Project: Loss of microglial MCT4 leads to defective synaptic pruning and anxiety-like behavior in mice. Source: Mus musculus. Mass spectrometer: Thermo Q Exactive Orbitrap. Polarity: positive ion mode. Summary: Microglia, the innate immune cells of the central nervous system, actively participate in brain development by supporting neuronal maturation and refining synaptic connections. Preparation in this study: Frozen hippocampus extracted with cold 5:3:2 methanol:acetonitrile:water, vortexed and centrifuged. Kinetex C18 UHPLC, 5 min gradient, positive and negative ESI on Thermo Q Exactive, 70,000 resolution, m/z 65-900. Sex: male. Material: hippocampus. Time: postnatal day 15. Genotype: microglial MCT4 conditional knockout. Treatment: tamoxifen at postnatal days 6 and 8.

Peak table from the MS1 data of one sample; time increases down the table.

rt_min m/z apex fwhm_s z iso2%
1.06 151.076 2.8e4 3 - -
1.07 90.008 1.7e5 3 - -
1.07 262.165 7.3e4 5 - -
1.07 112.520 4.1e4 8 - -
1.07 227.128 3.4e4 4 - -
1.07 226.016 3.2e4 2 - -
1.07 136.931 2.4e4 3 - -
1.08 111.023 4.5e4 3 - -
1.10 98.517 4.2e4 5 - -
1.10 154.942 3.8e4 8 - -
1.10 199.169 3.7e4 10 - -
1.11 137.000 3.3e4 12 - -
1.12 382.837 3.9e4 3 - -
1.12 199.133 3.9e4 5 - -
1.12 269.284 3.7e4 4 - -
1.12 115.964 2.0e5 5 - -
1.12 90.008 1.6e5 2 - -
1.12 327.080 1.3e5 2 - -
1.12 207.985 1.2e5 38 - -
1.12 192.540 5.4e4 1 - -
1.12 327.881 4.4e4 1 - -
1.12 144.066 4.1e4 7 - -
1.12 184.990 3.8e4 12 - -
1.12 127.112 3.8e4 9 - -
1.12 197.154 3.7e4 7 - -
1.12 136.076 3.7e4 3 - -
1.12 167.982 3.3e4 9 - -
1.13 194.118 5.2e5 3 - -
1.13 83.536 4.3e4 9 - -
1.13 123.965 2.6e4 3 - -
1.13 73.532 3.7e4 12 - -
1.14 160.076 6.2e4 2 - -
1.14 103.054 5.9e4 9 - -
1.14 113.007 3.1e4 7 - -
1.14 109.065 2.8e4 4 - -
1.14 85.028 2.5e4 4 - -
1.15 112.520 5.0e4 9 - -
1.15 115.964 1.9e5 3 - -
1.15 90.008 1.9e5 2 - -
1.15 113.960 1.1e5 10 - -
1.15 126.990 1.1e5 42 - -
1.15 145.035 8.4e4 45 - -
1.15 103.037 5.2e4 23 - -
1.15 188.458 5.0e4 28 - -
1.15 122.097 4.6e4 13 - -
1.15 149.060 3.8e4 16 - -
1.15 266.011 3.7e4 3 - -
1.15 70.514 2.9e4 6 - -
1.16 171.035 1.9e5 24 - -
1.16 183.985 1.1e5 4 - -
1.16 199.015 8.9e4 10 - -
1.16 91.524 7.0e4 42 - -
1.16 127.050 6.1e4 8 - -
1.16 174.999 5.9e4 10 - -
1.16 296.971 5.8e4 13 - -
1.16 119.026 4.7e4 14 - -
1.16 231.971 4.3e4 18 - -
1.16 158.992 3.6e4 9 - -
1.17 98.509 1.1e5 7 - -
1.17 130.534 8.6e4 23 - -
1.17 83.517 6.6e4 12 - -
1.17 91.505 4.4e4 20 - -
1.17 83.536 3.2e4 3 - -
1.18 209.946 3.7e5 12 - -
1.18 104.030 3.1e5 19 - -
1.18 220.935 2.6e5 25 - -
1.18 90.008 2.0e5 5 - -
1.18 217.105 1.7e5 4 - -
1.18 261.917 1.5e5 18 - -
1.18 288.921 1.4e5 5 - -
1.18 103.032 1.2e5 11 - -
1.18 182.979 9.8e4 4 - -
1.18 182.977 9.3e4 11 - -
1.18 163.491 8.4e4 11 - -
1.18 180.045 8.3e4 9 - -
1.18 150.128 5.9e4 6 - -
1.18 201.991 5.8e4 15 - -
1.18 240.181 4.8e4 4 - -
1.18 156.995 4.5e4 17 - -
1.18 300.920 4.5e4 4 - -
1.18 132.987 4.3e4 4 - -
1.18 136.076 3.9e4 2 - -
1.18 364.915 3.9e4 3 - -
1.18 164.067 3.7e4 4 - -
1.18 189.980 3.6e4 13 - -
1.18 124.087 3.4e4 5 - -
1.18 224.996 3.2e4 4 - -
1.18 87.055 3.1e4 2 - -
1.18 261.037 2.9e4 7 - -
1.18 115.979 2.8e4 2 - -
1.18 196.017 5.1e5 12 - -
1.18 90.977 4.6e5 7 - -
1.18 208.039 3.0e5 12 - -
1.18 312.943 2.8e5 12 - -
1.18 193.974 2.5e5 5 - -
1.18 151.036 1.9e5 37 - -
1.18 195.123 1.9e5 4 - -
1.18 367.150 1.6e5 5 1 -
1.18 96.961 1.4e5 66 - -
1.18 247.943 1.2e5 32 - -
